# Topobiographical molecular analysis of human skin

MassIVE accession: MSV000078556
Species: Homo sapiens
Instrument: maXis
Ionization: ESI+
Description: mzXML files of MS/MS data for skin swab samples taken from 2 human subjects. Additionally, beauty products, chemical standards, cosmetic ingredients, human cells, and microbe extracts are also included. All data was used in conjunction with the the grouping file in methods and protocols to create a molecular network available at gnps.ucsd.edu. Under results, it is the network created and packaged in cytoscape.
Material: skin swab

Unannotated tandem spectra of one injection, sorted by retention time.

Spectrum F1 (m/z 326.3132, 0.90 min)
m/z, Height
285.2778, 1.000
286.2821, 0.268
303.2883, 0.194
267.2680, 0.149
304.2922, 0.117
201.1810, 0.097
268.2709, 0.082
249.2630, 0.079
287.2872, 0.077
145.1283, 0.062
305.2888, 0.060
247.2518, 0.057
107.0422, 0.055
135.1081, 0.055

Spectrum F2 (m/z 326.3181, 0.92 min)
m/z, Height
285.2787, 1.000
303.2907, 0.191
286.2808, 0.132
267.2651, 0.117
109.1008, 0.113
215.1982, 0.098
268.2714, 0.082
201.1847, 0.050
174.1560, 0.048
181.1568, 0.048
131.1079, 0.046
111.0825, 0.043
125.0957, 0.043
117.0963, 0.041

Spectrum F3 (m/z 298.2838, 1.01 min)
m/z, Height
257.2456, 1.000
275.2594, 0.185
258.2542, 0.172
194.9581, 0.109
154.1316, 0.092
163.1581, 0.092
191.0334, 0.084
238.0600, 0.084
276.2560, 0.084
226.1781, 0.080
95.0856, 0.067
239.2277, 0.063
131.1044, 0.059
260.1981, 0.055

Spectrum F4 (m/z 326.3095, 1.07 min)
m/z, Height
285.2774, 1.000
267.2663, 0.211
303.2889, 0.206
286.2823, 0.140
266.2544, 0.100
287.2810, 0.079
123.1200, 0.074
215.1951, 0.074
187.1666, 0.071
201.1777, 0.069
98.1041, 0.063
143.1032, 0.063
159.1554, 0.063
135.1196, 0.058

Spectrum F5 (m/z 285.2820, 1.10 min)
m/z, Height
285.2789, 1.000
103.0739, 0.213
265.2577, 0.142
117.0916, 0.130
145.1223, 0.127
266.2575, 0.115
173.1543, 0.109
187.1699, 0.109
123.1178, 0.104
215.1951, 0.104
247.2370, 0.092
125.0934, 0.086
111.1159, 0.083
101.0562, 0.074

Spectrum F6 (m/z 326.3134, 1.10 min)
m/z, Height
285.2771, 1.000
303.2899, 0.326
286.2788, 0.281
109.1002, 0.160
304.2833, 0.105
267.2636, 0.096
97.1006, 0.089
197.0262, 0.077
215.2023, 0.077
283.2741, 0.077
143.1008, 0.073
201.1865, 0.073
212.2044, 0.073
151.1464, 0.070

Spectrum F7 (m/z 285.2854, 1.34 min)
m/z, Height
201.1822, 1.000
139.1132, 0.921
187.1676, 0.778
117.0945, 0.746
229.2192, 0.699
135.1125, 0.635
173.1478, 0.556
89.0596, 0.445
215.2045, 0.429
91.0519, 0.397
113.1369, 0.397
177.1623, 0.397
244.9279, 0.397
104.0783, 0.381

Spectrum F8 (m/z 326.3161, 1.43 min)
m/z, Height
285.2789, 1.000
286.2829, 0.153
287.2840, 0.137
303.2886, 0.124
109.1001, 0.106
267.2685, 0.102
111.1173, 0.098
139.1097, 0.080
137.1307, 0.078
268.2727, 0.076
265.2566, 0.074
95.0853, 0.072
223.2100, 0.058
145.1238, 0.050

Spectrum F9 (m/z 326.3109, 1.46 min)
m/z, Height
285.2786, 1.000
286.2808, 0.204
267.2687, 0.122
303.2856, 0.119
103.0777, 0.109
304.2979, 0.109
268.2750, 0.097
249.2608, 0.075
109.0980, 0.068
111.1202, 0.068
265.2540, 0.061
283.2581, 0.061
288.2985, 0.058
110.1049, 0.056

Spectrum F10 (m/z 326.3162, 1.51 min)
m/z, Height
285.2769, 1.000
303.2906, 0.326
286.2802, 0.258
267.2654, 0.147
304.2908, 0.111
132.1045, 0.097
309.2966, 0.090
159.1504, 0.079
195.1741, 0.079
99.0833, 0.075
261.2432, 0.075
107.0895, 0.068
125.0934, 0.068
173.1577, 0.068

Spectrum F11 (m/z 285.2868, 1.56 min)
m/z, Height
103.0731, 1.000
145.1219, 0.960
153.1261, 0.908
265.2461, 0.842
215.1989, 0.776
159.1396, 0.579
187.1673, 0.579
131.1063, 0.513
191.1762, 0.513
247.2412, 0.487
139.1115, 0.474
178.1639, 0.461
195.1726, 0.461
167.1446, 0.408

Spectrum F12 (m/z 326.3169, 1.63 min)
m/z, Height
285.2762, 1.000
303.2898, 0.300
286.2780, 0.194
267.2630, 0.158
304.2908, 0.140
111.1165, 0.116
93.0701, 0.065
121.1031, 0.065
139.1131, 0.062
103.0766, 0.059
238.9626, 0.059
115.0694, 0.057
125.0955, 0.057
181.1646, 0.057

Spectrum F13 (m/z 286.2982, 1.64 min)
m/z, Height
107.0847, 1.000
153.1261, 0.817
121.0998, 0.714
149.1305, 0.674
139.1129, 0.633
247.2448, 0.633
239.8948, 0.592
103.0746, 0.531
265.0713, 0.531
179.0727, 0.490
216.2052, 0.490
125.0928, 0.470
219.2150, 0.470
229.2108, 0.470

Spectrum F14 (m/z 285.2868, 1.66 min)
m/z, Height
103.0737, 1.000
215.2010, 0.679
121.0983, 0.617
117.0928, 0.506
185.1522, 0.482
173.1489, 0.457
201.1873, 0.321
101.0642, 0.309
149.1292, 0.309
95.0872, 0.296
112.1179, 0.296
127.1094, 0.284
96.0883, 0.272
177.1544, 0.272

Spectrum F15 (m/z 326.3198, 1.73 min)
m/z, Height
285.2796, 1.000
267.2669, 0.183
303.2899, 0.183
287.2762, 0.107
286.2772, 0.088
229.2110, 0.085
248.2434, 0.073
267.8623, 0.073
268.2732, 0.073
95.0833, 0.066
113.1305, 0.063
240.0087, 0.060
159.1338, 0.047
109.1017, 0.044

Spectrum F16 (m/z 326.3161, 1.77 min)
m/z, Height
285.2773, 1.000
286.2828, 0.354
303.2896, 0.284
267.2667, 0.245
103.0706, 0.135
201.1863, 0.131
196.0505, 0.113
304.2894, 0.110
131.1077, 0.082
249.2501, 0.082
261.9375, 0.082
223.2060, 0.078
107.0832, 0.074
115.0779, 0.074

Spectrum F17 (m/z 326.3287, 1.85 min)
m/z, Height
285.2792, 1.000
303.2858, 0.205
267.2664, 0.201
137.1307, 0.165
177.1692, 0.132
229.2142, 0.099
276.2606, 0.092
244.2347, 0.083
111.1243, 0.076
286.2839, 0.076
111.1097, 0.069
205.1824, 0.069
286.1285, 0.069
265.2455, 0.066

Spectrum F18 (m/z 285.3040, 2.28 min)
m/z, Height
146.8758, 1.000
195.2106, 1.000
247.2435, 0.960
97.0631, 0.920
193.9848, 0.920
215.2023, 0.920
181.1595, 0.880
229.2079, 0.880
95.0871, 0.840
195.1801, 0.840
103.0746, 0.800
201.1885, 0.800
127.1518, 0.760
225.0163, 0.760

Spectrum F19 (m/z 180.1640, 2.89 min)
m/z, Height
163.1328, 1.000
107.0694, 0.574
154.0740, 0.378
126.0424, 0.281
119.0521, 0.136
128.0582, 0.128
108.0760, 0.123
163.0273, 0.084
175.0627, 0.084
164.1332, 0.076
101.0421, 0.074
113.0350, 0.072
102.0971, 0.071
141.0628, 0.063

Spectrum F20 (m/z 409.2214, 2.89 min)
m/z, Height
247.0849, 1.000
265.0962, 0.293
129.0223, 0.151
363.2074, 0.131
248.0884, 0.106
175.0647, 0.096
219.0866, 0.095
149.0466, 0.093
111.0121, 0.075
266.0992, 0.066
147.0336, 0.061
201.0835, 0.060
364.2098, 0.058
113.0257, 0.055

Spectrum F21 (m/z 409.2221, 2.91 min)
m/z, Height
247.0842, 1.000
265.0945, 0.427
113.0261, 0.228
248.0874, 0.176
131.0381, 0.140
219.0901, 0.134
363.2087, 0.130
167.0548, 0.117
111.0083, 0.107
193.0757, 0.085
107.0462, 0.081
249.1086, 0.078
129.0207, 0.075
157.0545, 0.072

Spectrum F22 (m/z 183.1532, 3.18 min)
m/z, Height
156.1380, 1.000
183.1499, 0.140
156.9758, 0.101
105.9405, 0.090
144.9979, 0.090
181.1460, 0.090
112.9573, 0.079
116.9475, 0.079
161.0900, 0.079
101.9495, 0.076
145.0745, 0.076
159.9633, 0.076
97.9682, 0.061
115.9788, 0.061

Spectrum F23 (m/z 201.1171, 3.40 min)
m/z, Height
111.0440, 1.000
101.0593, 0.742
129.0545, 0.697
112.0465, 0.143
183.1019, 0.126
130.0560, 0.085
137.0920, 0.069
184.1030, 0.063
160.0723, 0.059
147.0643, 0.056
148.0882, 0.056
131.0647, 0.052
138.9691, 0.052
155.0142, 0.052

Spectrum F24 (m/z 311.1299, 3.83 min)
m/z, Height
223.0794, 1.000
179.0019, 0.368
232.0858, 0.263
197.0106, 0.257
215.0191, 0.214
269.0743, 0.105
251.0501, 0.094
283.0723, 0.085
106.0401, 0.079
233.0834, 0.079
214.0720, 0.073
175.1308, 0.070
255.0878, 0.067
223.8790, 0.064

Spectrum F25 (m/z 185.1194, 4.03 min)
m/z, Height
163.9386, 1.000
159.9656, 0.486
181.9510, 0.430
178.9958, 0.389
140.9543, 0.375
162.0088, 0.333
156.1400, 0.306
167.0823, 0.306
143.9489, 0.292
142.9678, 0.278
162.9806, 0.278
183.1520, 0.278
99.9679, 0.264
113.9678, 0.264

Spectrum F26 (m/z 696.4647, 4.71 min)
m/z, Height
409.1605, 1.000
410.1636, 0.398
411.1699, 0.188
107.9656, 0.069
421.1860, 0.052
227.1389, 0.049
289.0955, 0.049
410.7610, 0.049
438.7721, 0.047
523.2562, 0.047

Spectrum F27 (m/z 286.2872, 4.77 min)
m/z, Height
106.0853, 1.000
284.2917, 0.479
187.1709, 0.466
244.1351, 0.370
121.0965, 0.315
228.9132, 0.315
229.2130, 0.315
224.8972, 0.288
173.1471, 0.274
216.1994, 0.274
249.1182, 0.274
254.1230, 0.274
167.1797, 0.260
268.2673, 0.192

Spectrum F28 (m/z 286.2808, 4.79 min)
m/z, Height
268.2606, 1.000
286.2777, 0.817
139.1145, 0.467
159.1404, 0.433
162.9907, 0.383
113.0567, 0.367
167.1517, 0.350
121.0967, 0.333
218.9092, 0.333
106.0838, 0.317
116.9088, 0.317

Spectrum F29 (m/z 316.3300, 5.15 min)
m/z, Height
149.0612, 1.000
105.0335, 0.433
91.0539, 0.297
236.0918, 0.257
253.0183, 0.257
310.8719, 0.257
203.9364, 0.243

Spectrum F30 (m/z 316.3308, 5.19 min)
m/z, Height
149.0592, 1.000
285.9803, 0.511
223.0108, 0.489
202.9584, 0.444
269.0546, 0.444
195.9030, 0.422
278.8970, 0.422

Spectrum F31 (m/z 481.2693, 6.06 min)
m/z, Height
223.0583, 1.000
404.1912, 0.880
436.3640, 0.840
463.7981, 0.840
191.1213, 0.800
221.1059, 0.800
309.2019, 0.800
356.8415, 0.800
310.2131, 0.760
369.8320, 0.760
419.9342, 0.760
479.2336, 0.760

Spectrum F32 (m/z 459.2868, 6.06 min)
m/z, Height
191.1057, 1.000
135.0790, 0.266
323.1625, 0.253
309.2014, 0.203
173.0921, 0.174
107.0483, 0.149
310.2141, 0.125
132.9994, 0.112
209.0994, 0.112
119.0682, 0.100
234.1040, 0.100
251.1085, 0.100
174.1030, 0.091
115.0502, 0.087

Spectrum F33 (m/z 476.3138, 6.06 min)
m/z, Height
191.1062, 1.000
309.2034, 0.424
192.1099, 0.180
135.0795, 0.173
173.0956, 0.138
323.1612, 0.134
189.0900, 0.131
95.0503, 0.102
466.3320, 0.092
107.0514, 0.088
175.1357, 0.085
239.1379, 0.081
193.1164, 0.078
145.0983, 0.074

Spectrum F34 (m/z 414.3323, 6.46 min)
m/z, Height
271.1527, 1.000
272.1540, 0.331
397.2911, 0.185
121.0645, 0.138
273.1596, 0.130
398.3082, 0.114
164.1143, 0.106
165.0846, 0.091
228.1288, 0.087
253.1795, 0.083
183.1004, 0.079
294.9321, 0.079
399.1190, 0.079
411.3091, 0.079

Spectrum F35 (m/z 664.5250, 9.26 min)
m/z, Height
173.1579, 1.000
655.9898, 0.944
656.7480, 0.529
656.2386, 0.491
662.7535, 0.453
497.8767, 0.434
277.9254, 0.415
327.7659, 0.415
657.0002, 0.415
133.0798, 0.396
175.1254, 0.396
233.1926, 0.396
236.9021, 0.396
371.2829, 0.396

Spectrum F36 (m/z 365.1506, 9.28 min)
m/z, Height
296.8957, 1.000
151.1010, 0.920
295.0214, 0.920
206.9892, 0.880
324.2138, 0.801
107.9658, 0.760

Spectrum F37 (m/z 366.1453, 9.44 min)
m/z, Height
202.8961, 1.000
130.9893, 0.875
243.0984, 0.875
297.7591, 0.875
243.9394, 0.833
324.3278, 0.833
364.2633, 0.833
129.9855, 0.792
141.1075, 0.792

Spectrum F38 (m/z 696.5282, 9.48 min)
m/z, Height
694.0297, 1.000
693.5358, 0.851
694.5275, 0.442
685.0206, 0.260
173.1515, 0.198
115.1101, 0.182
687.4811, 0.173
685.5214, 0.107
291.7316, 0.095
695.0259, 0.095
231.1924, 0.091
289.2255, 0.091
298.7379, 0.087
301.2103, 0.087

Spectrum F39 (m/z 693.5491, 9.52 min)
m/z, Height
685.0074, 1.000
173.1500, 0.974
691.5143, 0.744
686.5389, 0.564
117.0875, 0.538
205.1856, 0.538
231.2056, 0.513
297.2695, 0.513
470.7486, 0.513
647.6453, 0.513
685.5013, 0.513
97.1006, 0.487
119.0967, 0.487
345.9010, 0.487
